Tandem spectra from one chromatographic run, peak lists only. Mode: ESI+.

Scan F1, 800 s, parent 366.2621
MZ  I
88.113  0.577
201.046  0.111
223.109  0.052
279.093  1.000
282.180  0.031
331.254  0.034

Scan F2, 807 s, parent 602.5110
MZ  I
88.076  0.087
88.113  0.279
100.114  0.009
525.224  0.030
537.244  0.011
602.503  1.000

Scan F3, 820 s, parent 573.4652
MZ  I
59.063  0.203
261.112  0.016
415.265  0.010
437.206  0.015
453.181  0.021
455.236  0.010
513.211  0.027
573.467  1.000

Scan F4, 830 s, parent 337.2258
MZ  I
59.063  0.034
84.082  0.076
88.113  0.035
100.113  0.051
194.090  0.044
216.947  0.047
218.949  0.033
236.136  0.066
238.155  0.056
250.230  0.036
254.151  0.103
254.982  0.038
276.954  0.041
277.160  0.038
279.092  0.085
295.177  0.035
295.209  0.035
337.222  1.000

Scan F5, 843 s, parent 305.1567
MZ  I
59.061  0.012
80.949  0.013
88.114  0.020
98.975  0.014
113.060  0.013
142.968  0.020
158.014  0.021
169.960  0.019
184.975  0.083
204.109  0.010
221.102  0.027
222.967  0.022
244.900  0.030
244.934  0.015
244.960  0.023
244.997  0.019
263.155  0.043
305.158  1.000

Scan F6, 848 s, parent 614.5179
MZ  I
83.087  0.013
100.113  0.226
252.984  0.011
266.999  0.017
281.014  0.051
295.028  0.018
309.046  0.011
549.327  0.019
551.309  0.008
561.366  0.013
563.341  0.051
579.372  0.073
579.535  0.022
597.388  0.024
597.470  0.019
614.516  1.000

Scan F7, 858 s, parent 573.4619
MZ  I
59.063  0.197
183.149  0.006
183.188  0.019
261.116  0.012
513.178  0.032
573.464  1.000

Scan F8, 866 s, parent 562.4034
MZ  I
88.079  0.015
88.113  0.228
100.114  0.019
359.164  0.012
413.264  0.019
562.400  1.000

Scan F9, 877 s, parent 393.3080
MZ  I
71.088  0.045
88.113  0.037
100.113  0.060
149.023  1.000
150.026  0.963
151.028  0.608
167.033  0.101
168.035  0.106
169.039  0.093
272.946  0.065
280.163  0.037
281.168  0.084
297.914  0.098
310.155  0.058
315.015  0.038
315.922  0.070
332.950  0.091
333.022  0.088

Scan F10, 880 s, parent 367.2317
MZ  I
88.113  0.452
89.117  0.139
105.027  0.039
127.088  0.065
201.043  0.065
202.052  0.054
212.139  0.039
221.004  0.045
263.017  0.483
279.093  0.255
280.096  1.000
280.169  0.064
280.203  0.070
284.124  0.039
306.928  0.060
322.976  0.072
325.182  0.052
350.206  0.064

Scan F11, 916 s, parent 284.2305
MZ  I
88.113  1.000
100.113  0.101
114.960  0.115
127.088  0.081
155.083  0.099
183.114  0.091
196.145  0.082
197.128  0.138
199.181  0.212
201.159  0.104
225.126  0.104
239.145  0.187
242.156  0.086
249.181  0.111
266.188  0.110
267.136  0.140
267.175  0.103
284.228  0.834

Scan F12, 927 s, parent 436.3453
MZ  I
88.113  0.092
100.115  0.035
149.023  0.460
167.032  0.077
261.150  0.048
263.055  0.043
271.976  0.051
279.159  0.054
335.210  0.033
337.193  0.031
349.189  0.027
353.156  0.027
353.196  0.090
353.221  0.036
391.284  0.472
419.273  0.044
419.315  0.134
436.340  1.000

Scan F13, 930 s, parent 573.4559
MZ  I
59.063  1.000
513.183  0.074
513.246  0.248
538.329  0.038

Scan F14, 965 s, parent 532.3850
MZ  I
55.023  0.038
115.020  0.049
143.016  0.269
329.215  0.344
403.229  0.032
449.217  0.037
515.363  0.048
515.413  1.000
532.383  0.277

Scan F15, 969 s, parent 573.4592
MZ  I
59.062  0.245
88.113  0.008
453.186  0.013
453.208  0.009
513.182  0.066
513.239  0.019
573.466  1.000

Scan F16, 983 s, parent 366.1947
MZ  I
88.113  0.428
201.045  0.122
223.107  0.076
263.017  0.036
279.094  1.000
282.181  0.030

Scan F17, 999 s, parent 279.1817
MZ  I
88.113  0.085
98.976  1.000
149.023  0.728
158.013  0.055
158.997  0.532
159.033  0.666
173.052  0.040
201.046  0.398
205.086  0.079
219.018  0.032
219.054  0.257
219.090  0.164

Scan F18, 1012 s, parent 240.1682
MZ  I
84.081  0.052
85.041  0.520
127.087  1.000
149.024  0.078
179.991  0.034
180.978  0.265
198.088  0.127
198.122  0.091
223.118  0.047
223.157  0.035
240.170  0.268

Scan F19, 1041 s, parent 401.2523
MZ  I
59.063  0.105
88.076  0.113
88.113  1.000
89.116  0.285
105.029  0.090
128.951  0.071
256.960  0.081
269.108  0.242
280.934  0.151
296.936  0.064
296.955  0.103
313.093  0.082
338.965  0.081
340.964  0.094
340.990  0.085
341.094  0.617
383.335  0.090
401.255  0.859

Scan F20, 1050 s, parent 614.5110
MZ  I
83.086  0.010
100.113  0.234
252.982  0.012
266.997  0.017
281.015  0.051
295.033  0.017
309.049  0.010
521.262  0.012
549.332  0.020
551.309  0.011
563.344  0.070
579.375  0.075
579.534  0.014
597.389  0.031
597.455  0.015
614.516  1.000

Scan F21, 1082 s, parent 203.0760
MZ  I
82.999  1.000
98.099  0.056
98.975  0.034
101.011  0.739
101.949  0.085
102.010  0.034
102.093  0.051
128.951  0.038
142.972  0.060
143.018  0.285
143.056  0.883
144.057  0.040
161.028  0.064
162.004  0.064
185.041  0.046
203.078  0.120

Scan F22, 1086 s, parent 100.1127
MZ  I
53.042  0.044
55.058  1.000
83.087  0.726
100.114  0.574

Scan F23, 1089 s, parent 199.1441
MZ  I
54.988  0.078
57.937  0.129
98.962  0.155
98.977  0.881
115.049  0.137
116.951  0.130
138.965  0.111
139.085  0.093
140.002  0.120
140.037  0.067
157.079  0.057
157.098  0.134
157.974  0.659
158.013  0.404
180.970  0.101
180.983  0.061
181.016  0.207
199.144  1.000

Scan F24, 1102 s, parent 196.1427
MZ  I
54.937  0.045
60.082  0.038
69.966  0.069
73.029  0.047
95.024  0.032
112.054  0.140
113.950  1.000
136.085  0.032
137.036  0.058
154.100  0.776
154.978  0.971
179.087  0.066
196.144  0.903

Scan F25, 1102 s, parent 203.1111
MZ  I
82.999  1.000
101.010  0.738
101.949  0.123
143.017  0.403
143.043  0.243
143.056  0.715
144.035  0.042
161.966  0.067
162.010  0.067
203.112  0.103

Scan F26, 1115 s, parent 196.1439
MZ  I
69.962  0.136
71.945  0.101
95.026  0.032
112.049  0.313
112.062  0.084
112.083  0.042
113.951  0.844
131.961  0.069
154.060  0.099
154.095  0.420
154.134  0.049
154.978  0.914
161.082  0.076
196.142  1.000

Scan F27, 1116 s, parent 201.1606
MZ  I
54.989  0.158
75.057  0.118
82.999  0.089
84.084  0.112
98.976  1.000
99.977  0.529
100.042  0.059
100.957  0.151
117.104  0.177
140.001  0.101
141.005  0.153
159.031  0.119
159.109  0.266
159.152  0.092
159.973  0.280
160.005  0.102
160.037  0.148
201.159  0.841

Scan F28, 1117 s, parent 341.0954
MZ  I
112.924  0.031
152.062  0.041
152.916  0.048
154.933  0.051
194.925  0.087
196.945  0.033
214.950  0.060
228.095  0.044
229.041  0.095
236.937  0.142
254.913  0.038
280.926  0.156
281.081  0.030
296.858  0.057
296.905  0.030
296.960  0.101
322.993  0.032
341.095  1.000

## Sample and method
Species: Homo sapiens
Method: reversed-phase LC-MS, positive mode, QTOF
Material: plasma
Clinical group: healthy control
Treatment: rest
Title: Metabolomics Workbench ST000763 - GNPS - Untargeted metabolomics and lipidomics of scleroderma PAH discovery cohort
